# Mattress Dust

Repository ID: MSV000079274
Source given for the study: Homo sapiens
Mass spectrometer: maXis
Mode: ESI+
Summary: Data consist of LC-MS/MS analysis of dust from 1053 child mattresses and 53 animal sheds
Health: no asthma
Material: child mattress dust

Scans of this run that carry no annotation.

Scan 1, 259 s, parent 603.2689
209.048(5.4)
227.059(40.5)
228.061(4.5)
245.069(50.8)
246.072(7.8)
247.060(2.3)
263.080(30.9)
264.082(3.9)
397.149(2.4)
415.163(100.0)
416.165(22.6)
417.164(3.1)
433.170(3.6)

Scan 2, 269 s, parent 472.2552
133.088(6.5)
134.090(5.5)
177.113(9.2)
469.250(5.9)
469.740(9.8)
472.255(100.0)

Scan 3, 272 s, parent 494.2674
133.086(5.3)
144.076(5.7)
177.112(5.6)
347.155(5.6)
491.262(11.9)
491.751(8.4)
494.268(100.0)

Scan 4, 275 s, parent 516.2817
133.085(4.4)
144.077(8.2)
234.071(3.8)
513.274(3.9)
513.779(9.2)
514.271(5.1)
516.282(100.0)

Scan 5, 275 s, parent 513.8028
144.081(74.4)
166.088(66.9)
177.115(100.0)

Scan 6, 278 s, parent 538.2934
144.074(5.2)
166.090(6.0)
177.116(7.2)
535.783(8.9)
538.293(100.0)

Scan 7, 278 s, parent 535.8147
133.085(100.0)
144.077(44.6)

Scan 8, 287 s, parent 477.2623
133.086(6.3)
184.104(6.6)
199.097(5.8)
477.264(100.0)

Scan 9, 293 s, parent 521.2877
133.086(4.2)
199.092(7.4)
277.118(6.5)
405.203(4.6)
521.291(100.0)

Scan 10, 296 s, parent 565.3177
199.095(4.7)
507.288(3.6)
565.319(100.0)

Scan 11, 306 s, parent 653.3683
177.110(5.5)
653.369(100.0)

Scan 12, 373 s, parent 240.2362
109.102(6.3)
112.075(8.0)
114.960(5.0)
183.177(13.2)
184.176(5.5)
240.233(100.0)

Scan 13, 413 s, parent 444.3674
99.044(10.7)
105.070(4.0)
107.084(4.6)
109.101(8.2)
119.085(4.0)
121.102(3.6)
133.102(5.8)
135.117(6.1)
147.116(3.9)
149.135(4.4)
161.133(3.8)
175.148(3.4)
189.161(3.6)
245.225(10.6)
263.237(7.9)
264.242(4.1)
307.262(100.0)
308.265(19.1)
309.270(3.4)
325.273(16.3)
326.275(3.8)
444.367(46.4)

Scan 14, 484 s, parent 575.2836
133.088(3.8)
177.111(4.1)
455.339(6.5)
495.328(5.3)
573.338(5.3)
575.282(100.0)

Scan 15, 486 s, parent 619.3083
142.939(0.6)
195.060(0.6)
239.086(0.9)
265.102(0.7)
499.359(11.1)
500.368(3.2)
539.355(1.7)
540.353(1.4)
617.374(0.8)
619.309(100.0)

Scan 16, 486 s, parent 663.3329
543.382(3.8)
544.392(3.7)
583.375(1.3)
661.400(1.5)
663.334(100.0)

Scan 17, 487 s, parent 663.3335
543.386(4.4)
544.385(3.5)
561.405(1.2)
563.408(0.8)
583.383(1.1)
661.381(2.0)
661.410(2.1)
663.333(100.0)

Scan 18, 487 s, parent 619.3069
133.087(2.3)
142.938(2.0)
177.115(3.2)
499.354(8.1)
500.367(4.4)
540.352(2.2)
617.360(4.7)
619.308(100.0)

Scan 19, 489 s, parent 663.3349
133.087(2.1)
543.385(5.6)
563.405(2.0)
661.392(6.2)
663.333(100.0)

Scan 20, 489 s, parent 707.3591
587.407(2.6)
605.419(2.9)
606.421(3.0)
607.426(2.7)
707.363(100.0)

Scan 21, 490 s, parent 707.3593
309.270(2.0)
587.413(4.3)
588.421(2.4)
605.414(2.8)
607.427(3.3)
705.407(2.6)
707.359(100.0)

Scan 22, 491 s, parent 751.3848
177.111(3.7)
649.429(4.0)
650.439(7.4)
651.462(7.3)
751.384(100.0)

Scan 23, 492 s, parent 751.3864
649.433(3.7)
651.456(4.1)
652.452(3.8)
751.387(100.0)

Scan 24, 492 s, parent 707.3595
587.404(5.6)
605.424(4.6)
707.361(100.0)

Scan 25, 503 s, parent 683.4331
683.432(100.0)

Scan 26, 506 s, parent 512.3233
133.087(7.8)
221.137(4.8)
333.181(8.7)
481.249(4.6)
509.320(7.7)
509.809(7.2)
512.321(100.0)

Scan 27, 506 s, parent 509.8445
122.067(3.2)
131.073(2.9)
133.085(6.0)
144.079(5.5)
166.092(4.4)
177.114(7.6)
188.104(3.0)
200.103(2.8)
221.139(5.2)
243.116(4.1)
289.166(3.0)
331.167(2.9)
333.182(7.4)
375.194(3.1)
377.221(3.2)
421.210(4.0)
507.328(100.0)
508.330(41.8)

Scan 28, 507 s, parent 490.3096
133.087(7.3)
177.113(11.4)
188.103(9.2)
221.137(4.7)
233.066(5.5)
289.156(5.1)
333.187(9.6)
377.214(4.8)
487.311(6.1)
487.361(11.6)
487.806(10.0)
488.361(13.3)
490.310(100.0)

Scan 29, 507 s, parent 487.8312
133.087(100.0)
144.078(83.1)
166.092(30.6)
177.112(53.8)
333.181(48.2)
377.219(86.6)
419.227(30.1)
481.259(30.3)
485.273(30.1)
485.342(36.4)

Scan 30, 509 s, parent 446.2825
133.086(8.0)
178.110(5.1)
289.163(8.2)
333.188(9.0)
443.329(8.0)
443.780(4.7)
446.282(100.0)
